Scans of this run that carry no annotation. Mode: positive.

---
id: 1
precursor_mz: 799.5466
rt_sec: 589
peak_list:
  108.0856: 9
  117.0905: 8
  233.1740: 17
  437.2759: 9
  745.5053: 8
  750.1760: 16
  797.2231: 16
  797.5479: 23
  797.8914: 12
  799.5475: 100

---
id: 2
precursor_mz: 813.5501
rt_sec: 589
peak_list:
  117.0906: 11
  505.3322: 9
  687.1288: 12
  701.4858: 11
  764.8494: 11
  797.5268: 11
  810.5601: 9
  811.0766: 14
  811.8976: 13
  813.5509: 100

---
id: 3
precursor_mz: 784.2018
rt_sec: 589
peak_list:
  101.0788: 7
  117.0922: 20
  233.1717: 8
  273.1881: 14
  735.4940: 10
  764.8430: 8
  780.1938: 35
  780.5330: 17
  782.5330: 17
  784.2001: 100

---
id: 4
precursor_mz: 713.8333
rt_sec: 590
peak_list:
  99.0787: 38
  115.0748: 29
  117.0904: 45
  175.1318: 33
  233.1728: 29
  247.8309: 40
  710.8117: 70
  711.1425: 100
  711.4772: 46
  711.8154: 51

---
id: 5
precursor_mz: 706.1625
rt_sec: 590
peak_list:
  87.0439: 19
  117.0894: 14
  505.3322: 15
  687.1398: 26
  702.1498: 14
  702.4853: 54
  702.8120: 26
  703.5103: 100
  704.0131: 82
  704.5268: 37

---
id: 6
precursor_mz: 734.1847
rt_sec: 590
peak_list:
  117.0906: 35
  157.1173: 34
  175.1352: 49
  215.1402: 26
  728.1751: 26
  730.4935: 50
  730.8273: 100
  731.1550: 33
  732.5259: 38
  734.1804: 88

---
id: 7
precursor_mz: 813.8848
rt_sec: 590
peak_list:
  87.0433: 5
  117.0885: 6
  754.1807: 5
  810.5636: 6
  811.0763: 5
  811.5413: 6
  811.8915: 4
  812.0666: 6
  812.2292: 11
  813.8837: 100

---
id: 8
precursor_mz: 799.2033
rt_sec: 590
peak_list:
  99.0787: 6
  133.0830: 4
  175.1322: 5
  795.5472: 4
  796.5617: 6
  797.0682: 7
  797.2277: 8
  797.2990: 5
  797.5432: 8
  799.2089: 100

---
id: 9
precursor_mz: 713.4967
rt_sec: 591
peak_list:
  101.0953: 49
  117.0893: 61
  157.1165: 45
  175.1353: 68
  248.1649: 56
  267.1765: 59
  438.2926: 46
  710.8029: 76
  711.1419: 100
  711.4776: 99

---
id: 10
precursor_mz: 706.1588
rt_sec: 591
peak_list:
  117.0907: 24
  166.1283: 17
  686.7987: 33
  687.1429: 28
  702.1396: 25
  702.4866: 44
  702.8121: 29
  703.5147: 100
  704.0149: 86
  704.5140: 44

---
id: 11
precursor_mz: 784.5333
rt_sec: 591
peak_list:
  117.0902: 10
  157.1230: 5
  243.1585: 4
  301.1989: 4
  735.8205: 4
  765.1866: 4
  780.5280: 10
  780.8602: 5
  782.8730: 9
  784.5338: 100

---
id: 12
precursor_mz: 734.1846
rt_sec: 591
peak_list:
  87.0417: 37
  108.0844: 27
  117.0913: 50
  447.2973: 28
  730.1572: 27
  730.4794: 100
  730.8216: 75
  731.4965: 30
  731.5224: 28
  734.1848: 76

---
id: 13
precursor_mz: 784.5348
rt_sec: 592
peak_list:
  99.0781: 5
  117.0901: 12
  562.3767: 4
  621.4155: 5
  687.1346: 4
  781.5869: 6
  782.3095: 5
  782.5522: 12
  782.8768: 12
  784.5339: 100

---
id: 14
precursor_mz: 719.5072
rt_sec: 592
peak_list:
  108.0854: 84
  244.1656: 79
  447.2944: 59
  505.3315: 84
  621.4133: 75
  716.1528: 87
  716.4948: 100
  717.5273: 84
  718.0064: 81
  719.5109: 80

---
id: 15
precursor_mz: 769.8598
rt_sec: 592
peak_list:
  117.0903: 10
  720.8154: 14
  750.5034: 11
  765.5136: 9
  765.8533: 16
  766.1848: 9
  767.5306: 9
  767.8615: 11
  768.1990: 9
  769.8574: 100

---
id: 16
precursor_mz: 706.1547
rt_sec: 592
peak_list:
  117.0896: 13
  215.1488: 17
  686.8020: 12
  687.4824: 11
  702.1478: 10
  702.4761: 15
  703.5135: 49
  704.0173: 38
  704.5188: 19
  706.1472: 100

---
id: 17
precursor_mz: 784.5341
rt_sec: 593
peak_list:
  117.0903: 5
  157.1198: 4
  331.2248: 4
  339.9034: 4
  781.5532: 7
  782.0379: 4
  782.1887: 5
  782.5383: 18
  782.8758: 8
  784.5342: 100

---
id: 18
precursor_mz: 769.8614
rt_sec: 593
peak_list:
  563.3681: 8
  720.8555: 7
  721.4848: 7
  765.8588: 12
  766.1817: 9
  766.2756: 6
  767.5261: 8
  767.8725: 12
  768.1920: 7
  769.8589: 100

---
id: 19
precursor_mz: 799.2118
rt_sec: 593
peak_list:
  101.0969: 3
  117.0924: 4
  687.1427: 3
  745.8385: 3
  796.8088: 6
  797.0529: 5
  797.2155: 7
  797.2990: 3
  797.5630: 8
  799.2079: 100

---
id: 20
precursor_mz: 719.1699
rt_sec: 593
peak_list:
  99.0820: 52
  108.0848: 63
  117.0889: 63
  137.1053: 54
  175.1345: 80
  438.2948: 60
  447.2946: 100
  563.3846: 54
  716.1449: 50
  716.4862: 49

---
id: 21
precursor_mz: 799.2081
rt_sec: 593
peak_list:
  115.0740: 3
  117.0917: 2
  233.1728: 3
  720.8308: 3
  750.4927: 3
  795.5560: 2
  796.6611: 2
  797.2191: 3
  797.5488: 13
  799.2083: 100

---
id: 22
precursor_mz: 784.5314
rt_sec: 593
peak_list:
  117.0913: 4
  289.1674: 3
  383.2547: 3
  730.8243: 3
  735.5174: 4
  782.2932: 3
  782.5539: 5
  782.7908: 4
  782.8779: 6
  784.5304: 100

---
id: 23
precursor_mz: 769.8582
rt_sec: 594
peak_list:
  175.1321: 6
  751.5023: 4
  765.8558: 6
  766.1857: 6
  767.1733: 5
  767.5402: 4
  767.8631: 6
  768.2068: 8
  768.2591: 5
  769.8568: 100

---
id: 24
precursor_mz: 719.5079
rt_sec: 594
peak_list:
  99.0794: 54
  115.0736: 68
  489.3183: 56
  491.3162: 57
  621.4138: 47
  679.4556: 58
  716.4886: 100
  717.1609: 62
  717.5057: 96
  719.5093: 65

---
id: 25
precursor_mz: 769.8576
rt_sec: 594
peak_list:
  108.0842: 4
  117.0897: 3
  157.1216: 4
  175.1345: 5
  721.1547: 5
  726.2327: 3
  766.5450: 5
  767.5483: 4
  768.1986: 5
  769.8561: 100

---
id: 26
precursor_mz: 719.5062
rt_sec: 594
peak_list:
  108.0860: 63
  117.0913: 85
  175.1342: 65
  233.1753: 65
  621.4152: 65
  716.1576: 62
  716.4850: 88
  716.8145: 90
  717.5108: 92
  719.5068: 100

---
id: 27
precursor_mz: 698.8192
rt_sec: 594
peak_list:
  99.0795: 40
  115.0712: 43
  117.0915: 39
  447.2899: 46
  503.3196: 33
  524.3369: 36
  696.1353: 100
  696.4700: 97
  696.8029: 47
  697.1443: 46

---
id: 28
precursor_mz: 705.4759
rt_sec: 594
peak_list:
  117.0890: 15
  137.1056: 13
  233.1777: 12
  686.8051: 16
  701.4857: 16
  701.8146: 24
  702.1501: 18
  702.4770: 12
  703.5132: 54
  705.4791: 100

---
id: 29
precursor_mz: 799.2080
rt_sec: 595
peak_list:
  364.2336: 3
  750.5057: 3
  784.5198: 3
  795.5307: 4
  795.8669: 3
  796.5496: 5
  797.0582: 5
  797.2227: 4
  797.5484: 10
  799.2057: 100

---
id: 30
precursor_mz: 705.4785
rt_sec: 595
peak_list:
  108.0864: 12
  117.0887: 14
  137.1100: 10
  175.1316: 13
  191.1305: 7
  447.2895: 11
  701.8120: 18
  702.1471: 10
  703.5151: 24
  705.4778: 100

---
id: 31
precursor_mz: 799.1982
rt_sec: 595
peak_list:
  157.1217: 4
  291.2178: 5
  721.1633: 4
  740.4950: 7
  795.5777: 5
  796.5586: 5
  796.8237: 4
  797.2223: 9
  797.5485: 14
  799.2072: 100

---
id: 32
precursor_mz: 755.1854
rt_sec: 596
peak_list:
  117.0911: 7
  175.1338: 8
  273.1846: 8
  696.8051: 7
  706.1548: 9
  736.1720: 8
  751.1728: 7
  751.8430: 8
  753.5287: 14
  755.1797: 100

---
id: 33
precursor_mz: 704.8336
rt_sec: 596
peak_list:
  99.0811: 35
  108.0845: 43
  117.0906: 60
  175.1322: 54
  409.2668: 32
  563.3732: 49
  701.4745: 58
  701.8088: 100
  702.1478: 68
  702.4827: 31

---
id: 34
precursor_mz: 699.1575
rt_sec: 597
peak_list:
  99.0807: 36
  117.0916: 38
  233.1729: 37
  247.8290: 38
  438.2868: 44
  496.3308: 37
  696.1369: 73
  696.4682: 100
  696.8047: 42
  697.1389: 38

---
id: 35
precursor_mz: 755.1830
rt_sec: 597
peak_list:
  115.0712: 7
  117.0919: 19
  159.1198: 7
  233.1744: 10
  696.1362: 8
  706.4762: 7
  735.8362: 8
  753.2035: 7
  753.5259: 8
  755.1788: 100

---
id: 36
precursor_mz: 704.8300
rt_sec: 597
peak_list:
  108.0854: 75
  115.0745: 44
  117.0924: 77
  175.1333: 53
  447.2928: 48
  505.3349: 49
  563.3854: 52
  701.4753: 100
  702.1423: 62
  702.4822: 53

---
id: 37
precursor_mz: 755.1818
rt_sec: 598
peak_list:
  99.0812: 5
  117.0919: 8
  233.1720: 4
  496.3351: 3
  735.4949: 4
  751.1779: 5
  752.8426: 3
  753.1970: 8
  753.5174: 8
  755.1805: 100

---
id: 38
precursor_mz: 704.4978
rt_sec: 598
peak_list:
  108.0831: 60
  117.0892: 66
  233.1750: 76
  247.8281: 55
  447.2914: 75
  505.3346: 58
  641.4301: 44
  701.4869: 83
  701.8085: 100
  704.5027: 81

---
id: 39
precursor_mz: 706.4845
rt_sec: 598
peak_list:
  117.0903: 3
  175.1347: 2
  215.1440: 2
  467.3137: 2
  679.4545: 2
  703.5105: 2
  704.0131: 3
  704.5016: 4
  704.8333: 3
  706.4822: 100

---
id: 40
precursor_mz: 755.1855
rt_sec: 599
peak_list:
  108.0856: 5
  117.0899: 6
  157.1212: 3
  175.1319: 4
  299.2450: 3
  402.2580: 3
  706.1500: 5
  736.4910: 3
  753.5306: 11
  755.1848: 100

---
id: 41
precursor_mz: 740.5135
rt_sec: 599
peak_list:
  117.0887: 16
  159.1202: 12
  720.8162: 15
  721.1705: 26
  721.5018: 13
  736.5015: 20
  736.8317: 21
  737.1647: 14
  738.5170: 17
  740.5045: 100

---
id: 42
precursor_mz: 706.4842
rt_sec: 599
peak_list:
  99.0783: 2
  117.0906: 2
  175.1301: 1
  233.1727: 2
  302.2086: 1
  505.3383: 2
  703.5105: 2
  704.5027: 4
  704.8320: 3
  706.4835: 100

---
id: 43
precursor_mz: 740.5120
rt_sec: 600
peak_list:
  99.0824: 8
  117.0891: 10
  720.8290: 12
  721.1572: 12
  736.5025: 8
  736.8346: 22
  737.5050: 11
  738.5222: 11
  738.7762: 10
  740.5067: 100

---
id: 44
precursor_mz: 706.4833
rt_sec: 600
peak_list:
  99.0813: 2
  115.0758: 1
  117.0905: 3
  157.1208: 1
  175.1325: 1
  186.1249: 2
  325.2183: 2
  704.5026: 5
  704.8297: 2
  706.4844: 100

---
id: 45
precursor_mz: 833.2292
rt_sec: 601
peak_list:
  173.0791: 32
  175.1349: 6
  441.2542: 7
  523.3492: 8
  706.4774: 13
  706.8149: 7
  775.1818: 7
  779.1840: 6
  831.5716: 26
  833.2305: 100

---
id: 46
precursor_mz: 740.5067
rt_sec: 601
peak_list:
  186.1236: 7
  467.3127: 6
  706.1351: 5
  720.8226: 12
  721.1648: 5
  736.5088: 9
  736.8214: 9
  738.5118: 9
  738.8475: 4
  740.5053: 100

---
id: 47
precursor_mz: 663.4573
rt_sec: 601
peak_list:
  327.0761: 36
  383.1419: 29
  384.1422: 13
  439.2091: 32
  495.2636: 62
  496.2783: 19
  551.3257: 33
  552.3303: 20
  607.4028: 38
  663.4513: 100

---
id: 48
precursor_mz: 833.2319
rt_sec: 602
peak_list:
  117.0913: 8
  173.0781: 93
  174.0801: 8
  779.8635: 14
  784.5294: 16
  829.0764: 8
  831.2385: 8
  831.5724: 18
  831.6305: 12
  833.2252: 100

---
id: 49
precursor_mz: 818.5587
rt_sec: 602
peak_list:
  175.1329: 10
  554.3734: 14
  706.4827: 10
  759.8439: 13
  769.8413: 12
  770.2064: 9
  814.2400: 10
  815.0602: 12
  816.9017: 13
  818.5589: 100

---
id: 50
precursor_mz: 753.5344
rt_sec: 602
peak_list:
  117.0899: 21
  166.1307: 24
  247.8270: 25
  371.2469: 28
  579.3702: 21
  621.4154: 25
  749.8361: 69
  750.1581: 44
  750.5091: 100
  753.5331: 97

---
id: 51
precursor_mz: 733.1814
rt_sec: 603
peak_list:
  157.1210: 27
  691.4138: 30
  691.9240: 29
  706.4804: 46
  706.8155: 40
  730.1554: 100
  730.4852: 82
  730.8257: 70
  731.1525: 39
  731.4978: 30

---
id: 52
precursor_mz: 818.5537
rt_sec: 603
peak_list:
  685.4328: 11
  721.4960: 6
  764.1810: 9
  764.5154: 9
  769.8630: 6
  798.8800: 6
  811.5256: 8
  814.2185: 8
  816.8918: 8
  818.5519: 100

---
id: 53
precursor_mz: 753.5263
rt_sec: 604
peak_list:
  117.0901: 32
  273.1973: 32
  706.8185: 32
  749.5059: 61
  749.8310: 100
  750.1761: 76
  750.5031: 92
  750.8336: 47
  751.1771: 55
  753.5275: 69

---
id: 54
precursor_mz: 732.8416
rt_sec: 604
peak_list:
  409.2657: 44
  447.2965: 43
  467.3021: 35
  525.3495: 36
  688.4448: 36
  706.8224: 40
  730.1604: 89
  730.4985: 100
  730.8388: 63
  731.1646: 69

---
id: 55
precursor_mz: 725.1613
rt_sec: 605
peak_list:
  663.4520: 9
  664.4590: 7
  685.4375: 100
  686.4384: 46
  706.1476: 9
  706.4774: 11
  721.1581: 12
  721.4921: 38
  721.8271: 17
  725.1608: 21

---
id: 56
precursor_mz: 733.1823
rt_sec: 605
peak_list:
  81.0310: 65
  87.0422: 54
  157.1214: 55
  247.8345: 91
  371.2361: 54
  706.8288: 90
  730.1544: 78
  730.4917: 100
  730.8246: 64
  731.1576: 60

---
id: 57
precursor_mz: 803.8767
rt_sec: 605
peak_list:
  664.3387: 5
  737.5063: 5
  755.1807: 7
  755.5179: 8
  784.8716: 5
  799.5847: 6
  799.8773: 9
  800.5485: 5
  802.2314: 5
  803.8798: 100

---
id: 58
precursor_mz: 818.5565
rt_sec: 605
peak_list:
  99.0801: 8
  117.0912: 7
  769.5150: 7
  804.5479: 7
  815.0658: 7
  815.2512: 6
  815.5420: 6
  816.6042: 7
  816.9048: 15
  818.5588: 100

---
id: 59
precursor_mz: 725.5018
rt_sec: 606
peak_list:
  663.4554: 10
  685.4370: 100
  686.4382: 43
  687.4429: 9
  706.1422: 8
  706.4808: 17
  706.8236: 8
  721.4916: 12
  721.8262: 18
  722.1646: 20

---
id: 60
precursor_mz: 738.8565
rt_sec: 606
peak_list:
  117.0898: 51
  157.1039: 51
  166.1268: 78
  233.1774: 54
  359.2399: 54
  735.1640: 70
  735.5087: 100
  735.8398: 100
  736.1571: 72
  736.5076: 79
